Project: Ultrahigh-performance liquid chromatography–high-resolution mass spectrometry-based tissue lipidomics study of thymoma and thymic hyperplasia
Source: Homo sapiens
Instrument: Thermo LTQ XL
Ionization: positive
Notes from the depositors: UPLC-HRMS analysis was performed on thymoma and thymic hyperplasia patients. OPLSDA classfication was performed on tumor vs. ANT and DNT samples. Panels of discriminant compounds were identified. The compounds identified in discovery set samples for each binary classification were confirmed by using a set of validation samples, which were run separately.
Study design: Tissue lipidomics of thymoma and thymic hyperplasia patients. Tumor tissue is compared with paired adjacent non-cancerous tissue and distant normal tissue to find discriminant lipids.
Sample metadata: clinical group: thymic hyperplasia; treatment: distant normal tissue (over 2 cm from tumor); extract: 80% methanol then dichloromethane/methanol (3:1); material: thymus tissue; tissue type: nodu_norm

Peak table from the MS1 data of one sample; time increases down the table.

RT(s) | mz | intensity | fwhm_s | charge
572 | 721.644 | 1.4e4 | 63 | -
572 | 156.138 | 3.4e3 | 13 | -
572 | 966.264 | 3.3e3 | 4 | -
573 | 113.070 | 4.8e3 | 33 | -
573 | 385.363 | 4.4e3 | 14 | -
574 | 401.373 | 3.6e3 | 57 | -
575 | 204.123 | 3.4e3 | 12 | -
576 | 774.599 | 2.0e4 | 16 | 1
576 | 214.090 | 1.3e4 | 56 | -
577 | 161.071 | 5.8e3 | 22 | -
578 | 686.571 | 4.7e3 | 10 | -
578 | 338.326 | 4.3e3 | 4 | -
580 | 429.415 | 7.1e3 | 40 | -
581 | 384.336 | 1.5e4 | 24 | -
581 | 384.372 | 6.6e3 | 43 | -
581 | 384.324 | 6.4e3 | 13 | -
581 | 385.360 | 4.1e3 | 19 | -
581 | 775.614 | 4.0e3 | 5 | -
582 | 384.365 | 8.7e3 | 23 | -
582 | 200.006 | 6.4e3 | 11 | -
582 | 339.333 | 3.4e3 | 16 | -
585 | 137.071 | 3.7e3 | 26 | -
586 | 634.539 | 9.7e3 | 18 | 1
586 | 466.497 | 8.6e3 | 13 | -
587 | 748.612 | 8.0e3 | 19 | -
587 | 429.438 | 4.7e3 | 7 | -
589 | 754.573 | 4.1e3 | 13 | 1
589 | 905.934 | 3.7e3 | 7 | -
589 | 471.414 | 3.3e3 | 96 | -
591 | 213.005 | 3.5e3 | 17 | -
592 | 660.555 | 1.5e4 | 15 | 1
592 | 596.596 | 8.1e3 | 16 | 1
592 | 429.452 | 4.9e3 | 4 | -
592 | 966.263 | 3.3e3 | 4 | -
593 | 796.620 | 2.6e4 | 15 | 1
593 | 171.067 | 4.5e3 | 20 | -
593 | 612.555 | 4.3e3 | 9 | -
593 | 822.636 | 3.9e3 | 11 | -
593 | 488.393 | 3.3e3 | 124 | -
594 | 584.523 | 1.5e4 | 13 | 1
594 | 875.574 | 3.5e3 | 8 | -
595 | 589.480 | 9.9e3 | 13 | 1
596 | 524.539 | 7.3e3 | 13 | 1
596 | 772.634 | 4.6e3 | 9 | -
596 | 905.938 | 3.9e3 | 9 | 1
597 | 605.453 | 5.2e3 | 15 | -
597 | 133.105 | 4.0e3 | 27 | -
597 | 429.462 | 3.8e3 | 7 | -
597 | 213.018 | 3.4e3 | 13 | -
598 | 429.418 | 8.7e3 | 66 | -
598 | 200.007 | 7.7e3 | 31 | -
599 | 794.567 | 7.3e3 | 15 | 1
599 | 180.081 | 3.8e3 | 34 | -
600 | 198.132 | 1.1e4 | 26 | -
600 | 776.570 | 3.5e3 | 10 | -
601 | 384.336 | 1.5e4 | 22 | -
601 | 687.206 | 7.2e3 | 13 | -
601 | 384.321 | 5.8e3 | 27 | -
601 | 524.544 | 3.3e3 | 8 | -
602 | 131.118 | 4.0e3 | 95 | -
603 | 676.528 | 4.9e3 | 13 | 1
603 | 401.373 | 3.8e3 | 21 | -
604 | 800.624 | 5.4e3 | 9 | -
604 | 152.947 | 4.0e3 | 12 | -
604 | 777.562 | 3.4e3 | 7 | -
605 | 770.569 | 3.1e4 | 15 | 1
605 | 752.522 | 4.4e3 | 8 | -
605 | 429.372 | 3.8e3 | 43 | -
606 | 338.333 | 8.3e3 | 25 | -
606 | 267.983 | 3.4e3 | 71 | -
607 | 774.539 | 9.1e3 | 17 | -
607 | 800.614 | 6.7e3 | 16 | -
607 | 384.373 | 6.3e3 | 7 | -
607 | 284.331 | 4.1e3 | 51 | -
607 | 132.065 | 3.5e3 | 46 | -
607 | 765.641 | 3.4e3 | 63 | -
607 | 231.971 | 3.3e3 | 24 | -
608 | 429.391 | 6.7e3 | 21 | -
608 | 573.444 | 3.9e3 | 27 | -
608 | 538.518 | 3.4e3 | 10 | -
609 | 933.894 | 4.9e3 | 10 | 1
609 | 572.536 | 4.7e3 | 11 | 1
609 | 429.386 | 4.2e3 | 24 | -
609 | 384.380 | 4.0e3 | 30 | -
610 | 778.573 | 2.7e4 | 17 | 1
610 | 384.356 | 2.1e4 | 92 | 1
610 | 384.337 | 1.5e4 | 17 | 1
610 | 198.133 | 1.0e4 | 10 | -
610 | 595.612 | 9.0e3 | 11 | 1
610 | 429.418 | 8.6e3 | 14 | -
610 | 752.584 | 7.9e3 | 13 | 1
610 | 384.365 | 6.7e3 | 23 | -
610 | 752.532 | 6.1e3 | 5 | 1
610 | 775.542 | 4.4e3 | 15 | -
610 | 429.239 | 4.3e3 | 39 | -
610 | 338.325 | 4.1e3 | 28 | -
611 | 576.570 | 4.8e3 | 11 | -
611 | 339.333 | 4.1e3 | 19 | -
612 | 838.630 | 2.3e4 | 18 | 1
612 | 344.228 | 3.3e3 | 10 | -
613 | 790.670 | 6.7e3 | 23 | -
614 | 223.149 | 4.4e3 | 32 | -
614 | 738.622 | 4.1e3 | 23 | -
615 | 152.071 | 1.7e4 | 14 | -
615 | 198.134 | 1.0e4 | 12 | -
616 | 338.331 | 6.2e3 | 44 | -
617 | 259.966 | 4.1e3 | 68 | -
617 | 130.122 | 3.4e3 | 11 | -
618 | 429.396 | 9.6e3 | 12 | -
619 | 331.340 | 4.3e3 | 47 | -
620 | 134.987 | 3.6e3 | 34 | -
622 | 429.417 | 1.0e4 | 11 | -
622 | 384.372 | 7.5e3 | 8 | -
622 | 200.007 | 7.4e3 | 20 | -
622 | 338.335 | 5.9e3 | 9 | -
622 | 429.422 | 4.6e3 | 10 | -
622 | 610.520 | 3.6e3 | 13 | -
622 | 145.017 | 3.5e3 | 107 | -
623 | 764.638 | 5.8e3 | 57 | -
623 | 429.493 | 4.5e3 | 6 | -
623 | 168.016 | 3.6e3 | 59 | -
623 | 129.102 | 3.5e3 | 40 | -
623 | 105.069 | 3.4e3 | 21 | -
624 | 998.834 | 8.9e3 | 15 | 1
624 | 781.608 | 4.6e3 | 13 | 1
624 | 966.358 | 3.9e3 | 19 | -
624 | 112.050 | 3.5e3 | 28 | -
624 | 726.541 | 3.3e3 | 15 | -
624 | 663.478 | 3.3e3 | 13 | -
626 | 772.620 | 3.2e4 | 21 | 1
626 | 384.363 | 9.3e3 | 7 | -
627 | 429.496 | 4.8e3 | 13 | -
627 | 677.466 | 3.6e3 | 7 | -
627 | 664.453 | 3.6e3 | 8 | -
631 | 151.035 | 1.4e4 | 38 | -
631 | 338.335 | 5.2e3 | 7 | -
632 | 664.587 | 4.4e4 | 14 | 1
632 | 1025.854 | 4.1e3 | 13 | -
632 | 800.028 | 4.0e3 | 6 | -
632 | 966.373 | 3.8e3 | 6 | -
633 | 429.395 | 6.1e3 | 6 | -
634 | 657.485 | 4.7e4 | 14 | 1
634 | 385.361 | 6.0e3 | 27 | -
634 | 797.635 | 3.7e3 | 5 | -
635 | 1024.849 | 5.9e3 | 14 | -
635 | 666.592 | 3.9e3 | 9 | -
636 | 703.554 | 5.7e3 | 10 | -
636 | 429.502 | 4.1e3 | 6 | -
636 | 190.106 | 3.6e3 | 91 | -
638 | 754.574 | 7.9e3 | 12 | -
638 | 209.154 | 4.4e3 | 40 | -
638 | 385.340 | 4.2e3 | 32 | -
638 | 284.331 | 3.7e3 | 158 | -
639 | 200.005 | 4.7e3 | 3 | -
639 | 384.379 | 3.7e3 | 12 | -
640 | 338.329 | 1.0e4 | 14 | -
640 | 384.316 | 4.7e3 | 12 | -
641 | 198.134 | 1.0e4 | 18 | -
641 | 429.391 | 7.3e3 | 22 | -
641 | 429.418 | 6.1e3 | 16 | -
641 | 338.334 | 5.8e3 | 8 | -
642 | 384.336 | 1.6e4 | 43 | -
642 | 966.383 | 3.5e3 | 4 | -
643 | 198.133 | 1.0e4 | 72 | -
643 | 750.539 | 7.2e3 | 17 | 1
643 | 728.583 | 4.3e3 | 11 | -
643 | 755.577 | 4.1e3 | 18 | -
643 | 611.608 | 3.6e3 | 13 | -
644 | 566.550 | 3.3e4 | 13 | 1
644 | 130.122 | 5.4e3 | 6 | -
644 | 180.081 | 4.5e3 | 13 | -
644 | 139.086 | 3.4e3 | 36 | -
645 | 800.028 | 4.1e3 | 11 | -
645 | 966.393 | 3.5e3 | 8 | -
645 | 296.258 | 3.3e3 | 78 | -
646 | 406.339 | 4.2e3 | 61 | -
646 | 200.012 | 3.9e3 | 14 | -
646 | 152.947 | 3.6e3 | 30 | -
646 | 765.610 | 3.4e3 | 19 | -
647 | 146.117 | 4.0e3 | 13 | -
648 | 384.365 | 8.7e3 | 12 | -
648 | 172.153 | 5.3e3 | 57 | -
648 | 429.507 | 4.5e3 | 12 | -
648 | 328.284 | 3.3e3 | 17 | -
649 | 200.009 | 7.8e3 | 18 | -
649 | 384.373 | 5.7e3 | 29 | -
649 | 744.560 | 4.4e3 | 10 | -
649 | 385.363 | 4.1e3 | 26 | -
650 | 810.613 | 3.8e3 | 10 | -
651 | 312.362 | 3.4e3 | 10 | -
653 | 429.517 | 3.8e3 | 6 | -
653 | 813.688 | 3.4e3 | 9 | -
654 | 796.583 | 1.6e4 | 16 | 1
654 | 734.577 | 3.7e3 | 8 | -
655 | 788.564 | 3.9e3 | 17 | -
656 | 761.642 | 1.3e4 | 20 | 1
656 | 788.589 | 9.2e3 | 10 | 1
656 | 174.113 | 3.5e3 | 25 | -
657 | 812.671 | 3.8e4 | 17 | 1
657 | 384.337 | 1.9e4 | 34 | -
